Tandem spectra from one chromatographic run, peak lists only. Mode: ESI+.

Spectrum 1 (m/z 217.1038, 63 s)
strong (>30%): 217.1029
medium (5-30%): 125.0993 129.9832 150.0661 165.0636 180.0455 182.0620 186.0527 191.0537 193.0060 195.0633 206.0402 208.1108
weak (<5%): 130.9607 159.0969 166.9946 188.1270 199.1036

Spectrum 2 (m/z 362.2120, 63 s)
strong (>30%): 157.0827 228.1178 288.9892
medium (5-30%): 149.0609 188.0635 195.0828 203.9600 205.0814 206.1407 219.1315 227.1102 229.1199 230.1345 244.0892 250.0863 316.6644 325.2248 339.0688

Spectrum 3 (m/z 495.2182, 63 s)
strong (>30%): 120.0667 206.1392 214.0774 228.1191 244.0835 260.0900 280.1130 288.0756 290.0890 291.1514 308.0893 374.1454 374.1842 405.1075 449.2160 450.2168 464.9464 495.2216

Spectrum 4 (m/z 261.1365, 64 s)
strong (>30%): 161.0963 225.1111 261.1332
medium (5-30%): 86.0931 123.0863 149.0074 155.0190 174.9889 190.0893 197.1322 198.1161 217.0799 219.0490 233.1014 243.0611 243.1382 245.1413 259.1174

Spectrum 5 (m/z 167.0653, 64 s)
strong (>30%): 84.9585 125.9850 134.0466 167.0658
medium (5-30%): 108.0365 110.0044 110.9730 111.0779 114.0169 120.0772 120.0994 121.0829 130.9630 130.9995 137.0472 143.9950 148.1075 152.0646

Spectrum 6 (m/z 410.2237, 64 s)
strong (>30%): 206.1386 228.1221
medium (5-30%): 123.0531 165.0815 175.0284 188.0751 188.1309 207.1370 223.0912 229.1182 233.0785 262.1440 289.0535 311.1215 327.6664 334.1212 359.2451 368.2026

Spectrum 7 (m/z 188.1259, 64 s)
strong (>30%): 146.0576 176.9823 177.0696 188.1257
medium (5-30%): 83.0694 110.9730 114.0913 118.9701 119.9699 141.0508 143.9540 144.0735 149.0123 160.0724 166.0034 167.0821 183.0193 183.1781

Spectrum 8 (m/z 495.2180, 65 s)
strong (>30%): 449.2178
medium (5-30%): 170.0122 189.0509 214.0766 228.0591 228.1197 244.0868 262.1021 266.0933 288.0698 289.1483 290.0921 292.0899 301.0349 374.1467 391.6657 404.2189 450.2232

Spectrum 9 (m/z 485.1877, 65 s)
strong (>30%): 206.1356 225.1023 226.0768 228.1180 235.0852 239.0289 244.0869 245.0858 272.0742 286.0500 298.0795 314.0880 319.1414 347.1421 356.1382 449.2250 456.1483 485.1949

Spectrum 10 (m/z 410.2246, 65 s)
strong (>30%): 188.1316 206.1387 207.1429 228.1206
medium (5-30%): 149.9589 170.0589 183.1028 191.0015 205.0853 225.1063 237.2200 243.0116 277.0968 291.0873 327.6917 330.6815 341.2345 372.0546

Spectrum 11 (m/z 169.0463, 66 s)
strong (>30%): 110.0063 149.0100 161.0738 169.0440
medium (5-30%): 92.0275 98.9975 102.0726 123.1163 124.0133 128.9824 129.0819 130.9996 139.9470 150.0638 151.0333 151.0748 165.0050

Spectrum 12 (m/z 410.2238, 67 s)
strong (>30%): 206.1384
medium (5-30%): 152.1188 158.0745 161.1319 174.0794 178.0298 183.0987 199.0896 205.1016 207.1150 207.1369 225.1174 228.1167 250.1003 283.0489 285.1152 325.0135 353.1381

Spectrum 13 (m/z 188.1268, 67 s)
strong (>30%): 118.0638 119.9722 126.0898 130.9677 144.0786 146.0007 146.0603 149.0465 154.0765 170.0546 171.9902 173.0751 180.0911 182.0757 188.1270
medium (5-30%): 125.0572 142.1190 144.0187

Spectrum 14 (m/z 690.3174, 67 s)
strong (>30%): 244.0858 262.0940 356.1402 374.1493 449.2159 450.2149 485.1919 486.1985
medium (5-30%): 207.0272 245.9275 300.0829 479.5868 487.1867 488.1761 505.9685 536.1811 555.6502 677.9666

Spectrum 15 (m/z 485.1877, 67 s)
strong (>30%): 214.0733 244.0870 262.0961 267.0294 272.0777 280.1056 281.1068 283.1508 309.0856 317.0828 320.0311 343.7172 429.0825 434.0977 449.2157 485.1946
medium (5-30%): 324.0383 330.9714

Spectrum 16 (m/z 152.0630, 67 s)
strong (>30%): 150.0638 152.0651
medium (5-30%): 94.0625 111.0109 113.9639 114.0447 116.0019 124.0023 128.0162 129.0199 130.0174 132.0381 135.1053 142.9816 143.0618 146.9883 149.0246 149.9127

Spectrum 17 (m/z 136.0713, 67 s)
strong (>30%): 95.0864 116.9665 117.0827 126.0439 136.0746

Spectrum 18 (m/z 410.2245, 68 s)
strong (>30%): 206.1370 207.1461
medium (5-30%): 188.1267 205.0927 208.1456 217.1301 225.0040 225.1162 227.0086 228.1226 229.1245 253.0539 295.1492 298.0935 299.1907 362.1598 383.1774 383.2085

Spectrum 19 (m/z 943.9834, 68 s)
strong (>30%): 228.1148 273.9389 281.9450 433.2813 481.0219 631.9403 733.0927 738.9672 749.5601 943.9941
medium (5-30%): 297.0258 503.0272 689.1330 743.1931 894.1217 907.0942 912.9839 942.1624

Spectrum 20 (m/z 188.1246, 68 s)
strong (>30%): 101.9681 113.1051 114.0893 118.0672 125.0928 132.0508 139.0326 140.9707 143.9982 145.9502 146.0576 146.9932 147.9503 153.0899 160.0573 168.0716 170.0665 188.1264

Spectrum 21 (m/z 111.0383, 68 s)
strong (>30%): 83.0467 87.0004 88.0188 90.0054 97.0096 97.0265 99.0114 100.0102 106.0312 109.0340
medium (5-30%): 82.0928 101.0117

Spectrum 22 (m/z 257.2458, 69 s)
strong (>30%): 125.0928 139.0021 139.0866 166.9537 167.0102 167.1466 169.0587 183.1783 188.0235 197.0001 201.0403 204.0995 207.0615 214.9128 216.0580 226.1188 253.0665 257.2477

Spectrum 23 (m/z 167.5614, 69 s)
strong (>30%): 84.9614 121.1050 125.0619 125.9884 126.0987 127.9785 134.9562 141.0533 143.9946 144.0402 144.9972 150.0614 151.0724 157.0527 162.0076
medium (5-30%): 131.0019 147.1090 158.0494

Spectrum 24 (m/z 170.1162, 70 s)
strong (>30%): 84.9575 110.0087 110.9794 113.9681 113.9873 125.0572 125.9825 128.9530 131.9992 138.0627 139.0326 140.0364 147.0679 151.0381 151.0724 151.9960 160.0526 170.1156

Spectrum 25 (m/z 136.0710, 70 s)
strong (>30%): 136.0733
medium (5-30%): 88.0375 89.0732 91.0298 105.0090 113.0247 115.0287 117.9544 117.9781 118.0430 128.0596

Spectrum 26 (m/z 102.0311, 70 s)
strong (>30%): 78.0381 79.0159 84.9612 87.9516 97.0311 100.0299
medium (5-30%): 79.1001 87.9871 88.0226 88.1085 92.1173 97.0586

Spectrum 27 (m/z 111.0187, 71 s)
strong (>30%): 77.9977 87.0060 88.0237 88.9983 97.0095 97.0267 98.0020 100.0142 106.0148 106.0353
medium (5-30%): 91.0070 91.0241 98.9599 99.0134 99.0391 99.9543 100.0299

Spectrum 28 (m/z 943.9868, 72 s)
strong (>30%): 569.3479 614.2944 680.1293 771.3865 943.9949
medium (5-30%): 183.0922 228.1435 230.1288 511.9761 545.9769 568.0095 665.0530 738.1234 741.9836 770.4858 822.8611 863.3678 922.0203

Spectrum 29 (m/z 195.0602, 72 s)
strong (>30%): 95.0204 105.0314 110.0025 130.9655 136.0744 143.0316 152.9471 153.0472 153.9530 155.1109 157.0378 169.0483 172.9809 174.0610 177.0196 189.1277 190.0484
medium (5-30%): 109.9628

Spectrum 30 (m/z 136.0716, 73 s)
strong (>30%): 136.0730
medium (5-30%): 84.9649 91.0526 95.0475 115.9998 117.0418 117.9565 122.0904 124.0354 133.0555

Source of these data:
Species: Homo sapiens
Acquired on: maXis
Sample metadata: method: maXis Impact, ESI positive; extract: ethanol-water (1:1); time: 4 months after first collection (Time2); material: hand skin swab
Dataset: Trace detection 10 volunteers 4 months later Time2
